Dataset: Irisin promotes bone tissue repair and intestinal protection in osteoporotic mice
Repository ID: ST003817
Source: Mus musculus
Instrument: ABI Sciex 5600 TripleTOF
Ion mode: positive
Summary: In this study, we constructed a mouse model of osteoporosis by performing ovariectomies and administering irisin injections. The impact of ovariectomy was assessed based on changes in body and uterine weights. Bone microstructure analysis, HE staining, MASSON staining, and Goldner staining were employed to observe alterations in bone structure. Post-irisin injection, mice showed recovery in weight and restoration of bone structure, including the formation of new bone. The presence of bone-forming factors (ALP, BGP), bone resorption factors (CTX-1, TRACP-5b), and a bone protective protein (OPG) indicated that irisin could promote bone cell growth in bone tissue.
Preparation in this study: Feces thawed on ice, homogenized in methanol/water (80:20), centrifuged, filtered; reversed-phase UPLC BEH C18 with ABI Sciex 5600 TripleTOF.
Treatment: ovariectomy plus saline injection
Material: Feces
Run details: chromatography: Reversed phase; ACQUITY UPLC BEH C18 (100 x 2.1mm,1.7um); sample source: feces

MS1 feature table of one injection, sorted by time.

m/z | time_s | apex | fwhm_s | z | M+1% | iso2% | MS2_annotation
260.0537 | 48 | 7.5e7 | 4 | 1 | 8 | 7 |
157.0611 | 48 | 3.3e7 | 4 | 1 | 7 | - |
120.0658 | 48 | 2.3e7 | 12 | - | - | - | C4H10NO3+
265.2127 | 48 | 2.1e7 | 3 | 1 | 12 | - |
148.1333 | 49 | 1.4e9 | 4 | 1 | 7 | - | C7H18NO2+
116.0710 | 49 | 3.5e8 | 4 | 1 | 6 | - | C5H10NO2+
244.0797 | 49 | 1.2e8 | 3 | 1 | 8 | 1 | C8H15NNaO6+
143.0817 | 49 | 9.7e7 | 4 | 1 | 6 | - |
171.0767 | 49 | 9.2e7 | 4 | 1 | 7 | - |
146.1178 | 49 | 4.0e7 | 5 | 1 | 9 | 18 | C7H16NO2+
176.1034 | 49 | 3.4e7 | 13 | 1 | 6 | 6 | Citrulline, C6H13N3O3 [M+H]+
162.0764 | 49 | 2.4e7 | 12 | 1 | 7 | - | C6H12NO4+
159.0767 | 49 | 2.2e7 | 12 | 1 | 7 | - |
138.0551 | 49 | 2.0e7 | 3 | - | - | - |
157.0974 | 49 | 1.7e7 | 3 | - | - | - |
160.0971 | 49 | 1.3e7 | 5 | - | - | - |
161.0923 | 49 | 9.7e6 | 4 | - | - | - |
102.0554 | 49 | 9.3e6 | 15 | - | - | - |
118.0866 | 49 | 1.0e9 | 5 | 1 | 6 | - |
101.0602 | 49 | 1.8e8 | 3 | 1 | 5 | - | C5H9O2+
100.0762 | 49 | 9.8e7 | 3 | 1 | 6 | - |
134.1177 | 49 | 3.4e7 | 3 | - | - | - |
131.1181 | 49 | 3.3e7 | 3 | - | - | - |
204.0872 | 49 | 3.1e7 | 10 | 1 | 7 | - |
222.0976 | 49 | 1.3e7 | 6 | 1 | 7 | - |
176.0921 | 49 | 1.2e7 | 5 | - | - | - |
175.1081 | 49 | 1.0e7 | 3 | - | - | - |
345.1661 | 49 | 9.6e6 | 3 | - | - | - |
84.0450 | 49 | 9.2e6 | 17 | - | - | - |
280.1395 | 50 | 1.5e8 | 4 | 1 | 11 | 2 | C11H22NO7+
250.1290 | 50 | 1.0e8 | 3 | 1 | 10 | - | C10H20NO6+
141.0661 | 50 | 9.0e7 | 3 | 1 | 6 | - |
246.1090 | 50 | 4.3e7 | 4 | 1 | 10 | 6 |
144.1021 | 50 | 3.0e7 | 4 | 1 | 7 | - |
112.0510 | 50 | 1.8e7 | 5 | - | - | - |
189.1237 | 50 | 1.6e7 | 5 | 1 | 8 | - |
123.0556 | 50 | 1.4e7 | 3 | - | - | - |
178.1440 | 50 | 1.2e7 | 3 | - | - | - |
231.1708 | 50 | 1.1e7 | 3 | - | - | - |
290.1352 | 50 | 1.0e7 | 3 | - | - | - |
154.0977 | 50 | 1.0e7 | 3 | - | - | - |
232.1184 | 50 | 1.0e7 | 3 | - | - | - |
217.0688 | 50 | 9.3e6 | 7 | - | - | - |
160.1335 | 51 | 3.8e8 | 3 | 1 | 8 | - | C8H18NO2+
130.0865 | 51 | 9.4e7 | 3 | 1 | 6 | - | C6H12NO2+
192.1599 | 51 | 6.9e7 | 2 | - | - | - | C9H22NO3+
204.1236 | 51 | 4.5e7 | 3 | - | - | - |
204.1347 | 51 | 4.4e7 | 3 | - | - | - |
243.1344 | 51 | 3.6e7 | 3 | - | - | - | C11H19N2O4+
139.0503 | 51 | 3.1e7 | 3 | - | - | - | Urocanic acid, C6H6N2O2 [M+H]+
188.0922 | 51 | 2.6e7 | 3 | 1 | 8 | - |
145.1338 | 51 | 2.6e7 | 2 | - | - | - |
187.1081 | 51 | 2.5e7 | 3 | 1 | 7 | - |
256.1298 | 51 | 2.3e7 | 2 | - | - | - |
262.1290 | 51 | 2.1e7 | 3 | 1 | 10 | - |
86.0971 | 51 | 2.0e7 | 9 | - | - | - |
146.1541 | 51 | 1.6e7 | 3 | - | - | - |
190.1077 | 51 | 1.6e7 | 4 | 1 | 8 | - |
173.0924 | 51 | 1.6e7 | 3 | - | - | - |
230.1867 | 51 | 1.6e7 | 2 | - | - | - |
174.1128 | 51 | 1.4e7 | 3 | - | - | - |
245.1138 | 51 | 1.4e7 | 3 | - | - | - |
218.1028 | 51 | 1.3e7 | 3 | - | - | - |
186.0877 | 51 | 1.2e7 | 3 | - | - | - |
202.1189 | 51 | 9.5e6 | 2 | - | - | - |
203.1029 | 51 | 9.3e6 | 3 | - | - | - |
219.1343 | 51 | 9.2e6 | 3 | - | - | - |
137.0460 | 51 | 3.8e7 | 6 | - | - | - |
102.1282 | 51 | 3.7e7 | 3 | 1 | 6 | - |
79.0219 | 53 | 6.4e8 | 2 | - | - | - |
150.0586 | 53 | 8.9e7 | 5 | 1 | 5 | - | Methionine, C5H11NO2S [M+H]+
182.0817 | 53 | 4.4e7 | 3 | 1 | 8 | - | C9H12NO3+
133.0320 | 53 | 2.0e7 | 5 | - | - | - |
226.0691 | 53 | 1.4e7 | 7 | - | - | - |
79.0219 | 54 | 7.3e8 | 2 | 1 | 0 | 6 |
101.0037 | 54 | 2.3e7 | 8 | - | - | - |
101.0312 | 54 | 1.2e7 | 11 | - | - | - |
130.0502 | 55 | 2.1e7 | 15 | - | - | - |
80.0252 | 55 | 1.6e7 | 21 | 1 | 11 | - |
124.0396 | 56 | 6.1e7 | 5 | 1 | 7 | - | C6H6NO2+
132.1021 | 56 | 2.3e7 | 8 | 1 | 7 | - | C6H14NO2+
79.0219 | 57 | 6.9e8 | 3 | 1 | 0 | - |
79.0219 | 63 | 4.8e8 | 5 | - | - | - |
99.0810 | 63 | 8.7e7 | 7 | - | - | - | C6H11O+
79.0219 | 66 | 5.5e8 | 2 | - | - | - |
136.0621 | 66 | 6.8e7 | 15 | - | - | - | C5H6N5+
79.0219 | 67 | 6.5e8 | 3 | - | - | - |
99.0810 | 67 | 9.8e7 | 13 | - | - | - | C6H11O+
152.0567 | 68 | 3.4e7 | 4 | 1 | 6 | - |
79.0219 | 69 | 7.2e8 | 5 | - | - | - |
137.0458 | 69 | 1.4e8 | 3 | - | - | - |
113.0350 | 69 | 5.6e7 | 7 | 1 | 4 | - |
130.0865 | 69 | 4.3e7 | 5 | 1 | 7 | - | C6H12NO2+
137.0459 | 70 | 7.4e8 | 3 | 1 | 5 | 6 |
124.0395 | 70 | 7.2e8 | 3 | 1 | 6 | - | C6H6NO2+
150.0585 | 70 | 4.2e8 | 3 | 1 | 5 | - |
136.0620 | 70 | 2.5e8 | 4 | 1 | 5 | - | C5H6N5+
166.0726 | 70 | 2.0e8 | 3 | 1 | 6 | - |
102.1283 | 70 | 1.6e8 | 3 | 1 | 6 | - |
192.1599 | 70 | 1.2e8 | 3 | 1 | 9 | - | C9H22NO3+
